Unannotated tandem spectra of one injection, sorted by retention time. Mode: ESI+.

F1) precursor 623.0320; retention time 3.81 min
'269.9362','4'
'287.9456','4'
'289.9433','7'
'290.9260','5'
'291.9386','4'
'329.9578','5'
'331.9518','12'
'333.9482','4'
'351.9586','9'
'352.9429','4'
'353.9516','5'
'373.9621','4'
'391.9738','4'
'393.9691','23'
'395.9647','4'
'413.9743','16'
'415.9722','14'
'455.9866','20'
'457.9812','7'
'475.9926','23'
'477.9891','39'
'478.9859','5'
'540.0054','100'
'541.0087','12'
'558.0153','33'
'559.0193','4'
'623.0320','88'

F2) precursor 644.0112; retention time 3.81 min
'95.0077','7'
'151.9652','5'
'158.9607','5'
'178.0896','6'
'183.9553','6'
'269.0263','6'
'271.1638','6'
'292.1013','6'
'292.9902','9'
'391.9382','6'
'394.9541','5'
'411.9612','6'
'415.9616','6'
'455.9807','11'
'477.9899','10'
'517.9927','8'
'521.9942','11'
'533.4216','6'
'539.9907','6'
'542.0192','5'
'562.0033','12'
'582.0168','14'
'602.0220','99'
'603.0202','8'
'637.9904','10'
'639.9633','8'
'641.4391','8'
'644.0107','100'

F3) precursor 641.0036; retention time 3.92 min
'245.0486','5'
'256.9644','5'
'287.9445','5'
'297.9845','5'
'330.9879','5'
'412.9062','6'
'423.8911','4'
'455.0452','6'
'494.9398','5'
'501.0819','4'
'502.0122','5'
'517.9946','6'
'520.0062','4'
'540.0007','10'
'541.0229','5'
'563.0340','7'
'574.9219','5'
'582.0264','10'
'601.9647','10'
'602.0219','100'
'603.0237','14'
'603.9919','4'
'619.9338','5'
'641.0081','19'

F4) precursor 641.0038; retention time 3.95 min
'233.0568','4'
'331.0028','5'
'400.9278','4'
'424.0685','4'
'455.9859','11'
'468.8736','4'
'517.9529','4'
'520.0116','5'
'539.9975','4'
'542.0207','6'
'552.7868','4'
'559.0844','5'
'562.0163','6'
'582.0162','7'
'602.0218','100'
'603.0266','22'
'604.0195','6'
'619.9702','5'
'622.0256','5'
'640.9985','14'

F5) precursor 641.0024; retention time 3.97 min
'184.0726','4'
'208.0682','4'
'246.9853','4'
'300.1094','4'
'309.0102','5'
'313.1276','3'
'330.9916','7'
'362.8520','3'
'398.8581','4'
'411.1140','4'
'416.9740','3'
'447.4535','3'
'455.9909','10'
'456.1339','4'
'472.1495','4'
'520.0027','5'
'538.0109','3'
'559.9465','4'
'562.0026','5'
'582.0115','5'
'598.9270','4'
'602.0229','100'
'603.0278','11'
'604.0417','6'
'637.9845','4'
'640.9988','12'

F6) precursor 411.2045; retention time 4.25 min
'189.0804','4'
'201.0806','5'
'207.0908','14'
'219.0890','6'
'225.0790','6'
'243.0904','20'
'261.1015','100'
'262.1048','9'
'279.1107','9'

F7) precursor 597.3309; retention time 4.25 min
'225.0802','4'
'243.0894','14'
'261.1012','100'
'262.1055','12'
'279.1122','10'
'411.2024','48'
'412.2068','11'
'429.2141','14'
'430.2193','4'

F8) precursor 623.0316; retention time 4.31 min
'269.9366','5'
'287.9485','4'
'289.9426','7'
'290.9244','4'
'329.9563','4'
'331.9525','11'
'333.9482','4'
'351.9574','9'
'353.9560','5'
'373.9626','4'
'393.9697','22'
'395.9641','4'
'413.9747','15'
'415.9733','13'
'455.9878','18'
'457.9840','7'
'475.9937','22'
'477.9890','38'
'478.9856','4'
'540.0057','100'
'541.0076','11'
'558.0174','33'
'559.0203','4'
'623.0325','87'

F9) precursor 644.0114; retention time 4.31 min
'150.0563','6'
'168.0057','10'
'183.9361','7'
'197.1303','7'
'206.1898','7'
'246.9264','8'
'276.0525','6'
'284.9927','7'
'311.9409','9'
'337.0022','6'
'352.9377','6'
'367.2399','6'
'393.9540','6'
'410.1852','6'
'435.9839','6'
'455.9953','10'
'484.1117','6'
'499.1909','7'
'518.0056','13'
'542.0057','9'
'559.2284','7'
'582.0215','9'
'583.0092','8'
'602.0229','100'
'603.0228','13'
'639.9731','7'
'640.9938','6'
'644.0107','89'

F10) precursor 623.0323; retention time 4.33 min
'125.9956','4'
'269.9378','5'
'287.9471','4'
'289.9439','8'
'290.9275','4'
'329.9594','4'
'331.9535','12'
'351.9589','8'
'353.9551','5'
'373.9642','4'
'393.9700','26'
'395.9680','4'
'413.9767','15'
'415.9720','14'
'455.9864','20'
'457.9843','6'
'475.9935','23'
'477.9886','44'
'478.9886','5'
'540.0064','100'
'541.0087','12'
'558.0166','34'
'559.0182','4'
'623.0319','97'

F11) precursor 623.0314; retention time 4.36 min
'289.9431','6'
'331.9532','10'
'333.9485','4'
'351.9577','7'
'353.9552','4'
'373.9618','4'
'393.9700','19'
'395.9646','4'
'413.9748','12'
'415.9724','12'
'455.9860','16'
'457.9813','6'
'475.9935','18'
'477.9880','37'
'478.9868','4'
'540.0052','95'
'541.0085','11'
'558.0156','32'
'559.0185','4'
'623.0314','100'

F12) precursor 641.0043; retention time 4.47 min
'151.9475','9'
'158.9620','6'
'176.1629','9'
'186.0205','7'
'217.0472','6'
'217.1330','8'
'251.9911','7'
'300.9071','7'
'305.8762','7'
'351.9651','7'
'359.9638','6'
'393.0538','6'
'435.1654','8'
'454.2094','7'
'456.9440','7'
'480.0403','8'
'517.9969','8'
'540.9935','7'
'553.2399','7'
'580.9912','7'
'582.0093','7'
'601.9645','11'
'602.0161','100'
'603.0374','22'
'622.0297','8'
'641.0042','8'

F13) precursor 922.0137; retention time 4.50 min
'142.9517','3'
'159.0767','4'
'209.1158','6'
'210.1091','3'
'217.0961','3'
'229.0725','3'
'231.0999','8'
'261.1036','4'
'293.2032','3'
'347.0959','3'
'385.0229','8'
'431.0819','3'
'487.1459','4'
'497.1713','3'
'505.1643','4'
'565.1258','5'
'635.2886','11'
'641.2902','3'
'644.0281','3'
'653.2739','3'
'679.2205','3'
'707.1697','3'
'730.3571','3'
'790.0082','3'
'860.0893','3'
'922.0158','100'

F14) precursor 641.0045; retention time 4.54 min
'129.0707','5'
'231.0990','12'
'251.0796','7'
'289.0683','5'
'303.0467','5'
'303.0801','5'
'304.0597','8'
'373.0755','5'
'407.1877','5'
'451.1970','6'
'483.0002','6'
'513.1639','6'
'522.0501','5'
'582.0665','6'
'602.0294','100'
'603.0245','33'
'604.0239','6'
'622.0380','8'

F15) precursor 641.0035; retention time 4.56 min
'205.9672','7'
'209.1203','10'
'219.0057','7'
'247.0866','9'
'249.0930','7'
'261.1509','8'
'273.0742','7'
'297.1869','7'
'311.9079','13'
'346.9368','7'
'405.1471','9'
'413.1253','10'
'414.8476','8'
'475.8947','9'
'477.9924','8'
'535.4603','8'
'539.9857','8'
'540.0301','8'
'582.0006','7'
'594.9651','8'
'601.9424','10'
'602.0198','100'
'603.0350','16'
'621.9941','9'

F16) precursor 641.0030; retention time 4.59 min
'131.9746','6'
'175.0479','7'
'222.1058','8'
'248.9800','6'
'253.0629','6'
'300.9844','6'
'337.2005','7'
'340.2518','6'
'424.8177','6'
'449.9826','7'
'495.0958','6'
'517.1428','6'
'520.1831','6'
'540.0029','16'
'560.0504','7'
'602.0234','100'
'603.0077','16'
'605.0372','7'
'641.0124','18'

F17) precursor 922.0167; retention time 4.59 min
'161.0136','4'
'235.0938','5'
'249.1402','3'
'299.1219','3'
'301.0740','5'
'422.8613','3'
'435.0748','3'
'467.3126','3'
'591.2499','4'
'602.9851','3'
'644.0192','3'
'649.2341','3'
'778.8746','3'
'828.3722','4'
'922.0147','100'

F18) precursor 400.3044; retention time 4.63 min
'95.0911','14'
'96.0944','3'
'97.1084','8'
'109.1061','39'
'111.1226','5'
'123.1193','15'
'133.9748','5'
'137.1378','10'
'144.1069','23'
'151.1506','5'
'152.1520','3'
'193.1972','68'
'194.2074','3'
'211.2060','100'
'212.2130','8'
'223.2071','3'
'257.2094','6'
'325.2335','5'
'341.2394','4'
'400.3025','88'

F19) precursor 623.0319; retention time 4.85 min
'125.9957','4'
'269.9363','5'
'287.9472','4'
'289.9427','6'
'290.9275','4'
'291.9372','4'
'309.9509','3'
'311.9484','4'
'329.9577','4'
'331.9536','12'
'333.9492','4'
'351.9605','10'
'353.9544','5'
'373.9643','5'
'393.9700','22'
'395.9677','4'
'413.9765','14'
'415.9716','15'
'455.9875','20'
'457.9817','8'
'475.9934','22'
'477.9879','40'
'478.9874','4'
'540.0058','100'
'541.0087','13'
'558.0159','36'
'602.0251','3'
'623.0324','87'

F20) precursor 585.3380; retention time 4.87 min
'123.1215','20'
'159.0682','7'
'202.1051','16'
'216.1250','100'
'217.1231','4'
'242.1411','7'
'309.9620','3'
'324.2151','9'
'371.2159','23'
'372.2119','5'
'558.0082','9'
'585.3409','9'

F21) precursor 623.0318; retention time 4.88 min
'269.9358','4'
'287.9482','3'
'289.9432','7'
'291.9406','4'
'329.9597','5'
'331.9530','13'
'333.9505','4'
'351.9597','10'
'352.9450','3'
'353.9553','4'
'373.9644','5'
'393.9695','22'
'395.9697','4'
'413.9765','16'
'415.9703','13'
'455.9864','19'
'457.9836','7'
'475.9917','26'
'477.9887','40'
'478.9879','5'
'540.0056','100'
'541.0096','12'
'558.0166','36'
'559.0178','5'
'623.0323','92'

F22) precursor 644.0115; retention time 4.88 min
'164.9202','6'
'217.0842','7'
'240.9739','6'
'268.9333','7'
'282.1565','6'
'293.1635','5'
'334.2047','6'
'349.2396','6'
'361.2215','8'
'364.8330','8'
'443.0285','6'
'454.9893','6'
'455.9767','14'
'467.1712','7'
'507.1448','7'
'541.0083','6'
'582.0179','12'
'602.0089','40'
'602.0682','12'
'603.0233','9'
'608.4406','6'
'617.9823','6'
'622.0178','8'
'641.0219','9'
'644.0119','100'

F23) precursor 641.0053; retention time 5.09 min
'220.1029','10'
'245.1171','11'
'331.9748','10'
'393.9692','14'
'451.1404','10'
'497.9375','10'
'602.0190','100'
'603.0150','25'
'641.0092','30'

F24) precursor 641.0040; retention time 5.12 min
'165.0982','11'
'249.1585','15'
'300.9067','13'
'327.9974','11'
'361.9034','10'
'448.2071','11'
'507.1302','9'
'513.1435','10'
'533.0236','9'
'582.0161','11'
'582.0968','11'
'602.0234','100'

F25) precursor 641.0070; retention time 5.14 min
'125.9925','9'
'166.0623','8'
'168.0415','7'
'227.1237','8'
'229.0845','7'
'234.0411','8'
'308.9446','7'
'435.9592','8'
'453.1812','11'
'454.1909','8'
'487.1586','8'
'511.0989','7'
'602.0261','100'

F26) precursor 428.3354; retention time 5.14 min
'95.0903','6'
'105.0761','10'
'123.1181','4'
'125.1342','4'
'133.0694','100'
'137.1368','9'
'144.1019','6'
'151.1486','3'
'165.1610','3'
'221.2282','16'
'222.2326','5'
'239.2356','18'
'240.2449','8'
'297.1352','3'
'428.3363','26'

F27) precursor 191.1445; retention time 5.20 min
'103.0594','7'
'107.0536','100'
'108.0574','6'
'121.0686','43'
'122.0727','5'
'135.0829','11'
'149.0992','4'

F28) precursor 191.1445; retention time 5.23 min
'103.0596','12'
'107.0541','100'
'108.0560','14'
'121.0693','51'
'122.0720','10'
'132.0605','4'
'133.0705','4'
'134.0787','5'
'135.0470','5'
'135.0868','9'
'141.0267','3'
'149.0967','10'

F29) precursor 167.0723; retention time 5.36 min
'95.0547','59'
'96.0575','6'
'111.0483','14'
'121.0340','100'
'122.0374','15'
'139.0430','5'
'149.0637','12'
'150.0624','4'

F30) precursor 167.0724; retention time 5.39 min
'95.0547','26'
'96.0600','8'
'111.0482','11'
'121.0339','100'
'122.0353','12'
'123.0401','4'
'139.0439','8'
'149.0677','8'
'150.0713','4'
'167.0736','4'

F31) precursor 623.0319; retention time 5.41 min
'287.9483','4'
'289.9424','7'
'290.9267','4'
'291.9389','5'
'331.9540','10'
'351.9579','7'
'353.9534','4'
'393.9692','21'
'413.9758','13'
'415.9712','15'
'455.9857','18'
'457.9823','4'
'475.9925','19'
'477.9885','36'
'478.9873','4'
'540.0059','95'
'541.0095','11'
'558.0161','35'
'559.0214','4'
'623.0326','100'

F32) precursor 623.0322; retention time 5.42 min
'125.9951','4'
'204.9747','3'
'269.9361','4'
'287.9466','5'
'289.9433','6'
'290.9268','4'
'291.9387','4'
'311.9471','3'
'331.9542','12'
'333.9497','4'
'351.9598','8'
'352.9434','3'
'353.9549','4'
'373.9657','5'
'393.9700','22'
'395.9650','4'
'413.9756','13'
'415.9718','14'
'455.9864','18'
'457.9820','6'
'475.9927','20'
'477.9875','37'
'478.9901','4'
'540.0051','100'
'541.0082','12'
'558.0172','32'
'559.0208','4'
'623.0319','93'

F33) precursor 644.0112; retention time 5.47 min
'124.9390','7'
'197.0822','3'
'203.0485','6'
'265.0024','4'
'268.9782','7'
'283.0186','38'
'286.9899','100'
'287.9887','16'
'288.9944','4'
'305.0041','12'
'305.9999','6'
'361.2757','4'
'461.2053','6'
'602.0228','11'
'641.2657','15'
'642.2670','4'
'644.0044','9'

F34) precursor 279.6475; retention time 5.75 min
'95.0932','7'
'98.9917','7'
'104.1117','13'
'112.9885','4'
'125.0037','26'
'135.1171','4'
'140.0179','4'
'149.0161','14'
'160.0789','4'
'162.9498','4'
'166.0666','4'
'167.0264','6'
'181.0299','27'
'184.0743','100'
'185.0791','7'
'190.9633','10'
'192.9634','3'
'198.9666','6'
'203.1138','4'
'210.9671','4'
'216.9812','21'
'221.0630','4'
'224.1111','4'
'228.9789','5'
'229.0744','3'
'240.0994','72'
'244.0218','5'
'245.1033','3'

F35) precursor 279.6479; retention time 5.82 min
'95.0909','6'
'104.1119','26'
'105.1096','5'
'112.9954','7'
'125.0072','7'
'131.0043','9'
'137.1366','4'
'149.0161','13'
'162.9425','4'
'163.0178','6'
'166.0623','6'
'167.0238','11'
'172.9549','9'
'180.9540','5'
'184.0745','100'
'185.0783','12'
'190.9673','12'
'198.9723','6'
'202.1130','5'
'210.9695','7'
'216.9788','31'
'228.9786','31'
'236.9843','4'
'240.0984','21'
'244.0266','8'
'246.9867','8'
'258.0399','10'
'272.9994','5'

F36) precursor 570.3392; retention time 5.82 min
'104.1133','53'
'121.1005','8'
'149.0656','8'
'159.1029','6'
'173.0936','7'
'173.1325','6'
'184.0756','100'
'185.0752','10'
'192.9520','7'
'202.9786','6'
'207.9962','12'
'222.0883','14'
'245.1326','6'
'256.0910','31'
'299.1070','18'
'301.1079','7'
'312.1205','12'
'324.2256','7'
'326.1389','7'
'337.2002','6'
'340.1466','14'
'382.3358','6'
'483.2386','15'
'483.2667','12'
'484.2422','6'
'542.3149','10'
'543.3181','8'
'568.4832','9'

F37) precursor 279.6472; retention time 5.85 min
'95.0512','5'
'104.1111','13'
'125.0053','12'
'131.0054','21'
'136.0882','6'
'137.1391','5'
'149.0234','26'
'150.0246','10'
'156.0182','6'
'167.0302','9'
'172.9577','5'
'182.9513','5'
'184.0765','100'
'185.0827','8'
'190.9604','5'
'192.9548','7'
'210.9665','8'
'216.9849','17'
'221.2057','6'
'228.9822','13'
'230.0006','6'
'240.1047','28'
'241.1096','6'
'244.0210','5'
'245.0230','5'
'247.2062','6'
'251.1117','5'
'277.1619','6'

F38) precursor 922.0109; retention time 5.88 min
'138.0589','5'
'179.0194','6'
'207.9988','12'
'218.9085','5'
'257.1282','4'
'273.1501','5'
'284.2932','5'
'299.1630','6'
'300.1667','5'
'314.8456','4'
'342.9361','5'
'356.8505','5'
'367.2006','4'
'388.1730','4'
'437.0681','4'
'468.8844','4'
'483.2489','5'
'489.0216','5'
'542.3103','6'
'604.3078','5'
'779.0544','6'
'922.0126','100'

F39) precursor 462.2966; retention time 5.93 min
'95.0916','7'
'106.9812','6'
'121.1054','8'
'135.1186','9'
'147.1194','9'
'154.1586','5'
'155.0089','6'
'161.1478','5'
'178.9942','5'
'180.1806','8'
'235.2307','5'
'239.1739','5'
'277.0515','5'
'290.2824','100'
'291.2838','36'
'308.2947','32'
'309.3037','5'
'340.1674','5'
'359.0905','5'
'388.2641','11'
'389.2592','10'
'419.1901','5'
'444.2868','6'

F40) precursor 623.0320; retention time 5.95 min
'269.9370','6'
'287.9462','4'
'289.9428','7'
'290.9274','5'
'291.9382','4'
'311.9471','4'
'329.9576','5'
'331.9531','11'
'333.9487','4'
'351.9598','9'
'353.9564','4'
'373.9642','5'
'391.9724','4'
'393.9698','24'
'395.9645','4'
'413.9774','15'
'415.9721','15'
'455.9865','20'
'457.9821','7'
'475.9938','22'
'477.9889','38'
'540.0053','100'
'541.0069','14'
'558.0159','33'
'559.0178','5'
'623.0316','98'

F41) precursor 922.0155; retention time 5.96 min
'174.8848','4'
'194.1083','6'
'203.9682','6'
'218.9968','4'
'253.0769','4'
'297.2014','11'
'301.1480','5'
'347.0299','4'
'476.2772','4'
'483.2591','4'
'558.2054','4'
'558.5656','6'
'590.8160','6'
'622.0534','5'
'644.0062','5'
'677.9854','5'
'759.3798','4'
'766.3588','4'
'770.1259','4'
'872.4594','4'
'922.0171','100'

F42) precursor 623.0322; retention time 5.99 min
'125.9960','4'
'287.9474','4'
'289.9436','6'
'291.9382','5'
'311.9471','4'
'331.9518','10'
'351.9587','7'
'393.9699','19'
'395.9667','4'
'413.9752','13'
'415.9708','11'
'455.9869','19'
'457.9833','6'
'475.9918','20'
'477.9878','32'
'478.9881','4'
'540.0064','91'
'541.0063','11'
'558.0181','29'
'559.0193','5'
'623.0322','100'

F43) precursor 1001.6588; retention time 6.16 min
'104.1129','23'
'184.0740','41'
'485.2580','3'
'504.3434','7'
'522.3547','100'
'523.3563','27'
'524.3604','5'
'544.3339','12'

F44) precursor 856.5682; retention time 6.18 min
'104.1114','30'
'105.1178','3'
'146.9844','6'
'485.2635','75'
'486.2664','19'
'544.3356','100'
'545.3375','32'
'546.3357','6'

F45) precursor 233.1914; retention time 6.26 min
'107.0537','100'
'108.0595','9'
'121.0688','12'
'135.0839','37'
'136.0832','4'
'149.1035','3'
'163.1128','15'

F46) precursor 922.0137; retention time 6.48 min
'235.1301','5'
'257.1260','7'
'301.1454','6'
'337.2842','9'
'355.2228','5'
'370.1918','5'
'465.2011','5'
'472.0735','5'
'523.2072','13'
'560.3082','4'
'622.0444','4'
'789.9905','9'
'922.0172','100'

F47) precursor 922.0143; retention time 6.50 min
'165.0895','7'
'201.1198','5'
'211.1367','5'
'293.2016','7'
'301.1376','5'
'333.2028','5'
'335.2310','5'
'335.2702','7'
'337.2606','7'
'338.2721','10'
'468.3413','6'
'495.1496','5'
'504.2982','5'
'505.3039','6'
'526.2857','21'
'653.3200','5'
'913.5776','6'
'922.0207','100'

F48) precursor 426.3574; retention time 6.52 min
'107.0898','4'
'109.1032','6'
'111.0875','2'
'121.1032','5'
'135.1185','5'
'139.1139','3'
'144.1041','13'
'145.1089','5'
'149.1324','8'
'153.1262','4'
'157.0500','3'
'167.1467','3'
'178.1716','3'
'181.1622','2'
'221.1112','2'
'241.1428','3'
'247.2428','4'
'255.1638','2'
'265.2519','9'
'269.1730','3'
'279.1891','2'
'283.2024','4'
'284.1961','3'
'297.2122','4'
'311.2222','3'
'324.3239','13'
'367.2822','8'
'426.3551','100'

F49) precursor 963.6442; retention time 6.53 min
'109.0748','6'
'164.9307','6'
'184.0792','8'
'199.1117','8'
'216.0645','10'
'270.1396','11'
'341.3065','100'
'342.3071','24'
'355.1986','36'
'356.2051','10'
'358.2387','6'
'395.2697','6'
'440.2466','24'
'464.3136','15'
'475.9406','6'
'480.2884','7'
'482.3228','47'
'483.3257','17'
'526.2826','7'
'526.3104','13'
'653.3543','16'
'654.3692','15'
'738.4207','18'
'739.4017','9'
'768.5073','9'
'790.4726','36'
'790.5350','6'
'791.4836','15'

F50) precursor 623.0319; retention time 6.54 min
'289.9429','5'
'329.9588','4'
'331.9546','9'
'333.9522','4'
'351.9607','8'
'373.9623','5'
'393.9705','20'
'413.9743','15'
'415.9718','13'
'455.9886','17'
'457.9862','6'
'475.9933','17'
'477.9900','40'
'478.9896','4'
'540.0056','90'
'541.0114','13'
'558.0167','28'
'559.0177','4'
'623.0318','100'

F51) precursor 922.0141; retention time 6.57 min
'247.1354','4'
'250.7919','4'
'300.1617','4'
'301.1436','4'
'302.1474','5'
'315.1984','4'
'322.0681','4'
'335.2544','9'
'356.1591','4'
'431.2081','4'
'471.2662','4'
'487.2788','15'
'546.3564','23'
'547.3548','5'
'548.3846','4'
'598.2907','4'
'639.1585','4'
'791.0082','4'
'885.4042','4'
'922.0156','100'

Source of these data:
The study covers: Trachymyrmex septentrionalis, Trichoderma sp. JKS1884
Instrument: maXis
Run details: time: day 0; treatment: PBS control; material: ants; extract: dichloromethane:methanol 2:1
Data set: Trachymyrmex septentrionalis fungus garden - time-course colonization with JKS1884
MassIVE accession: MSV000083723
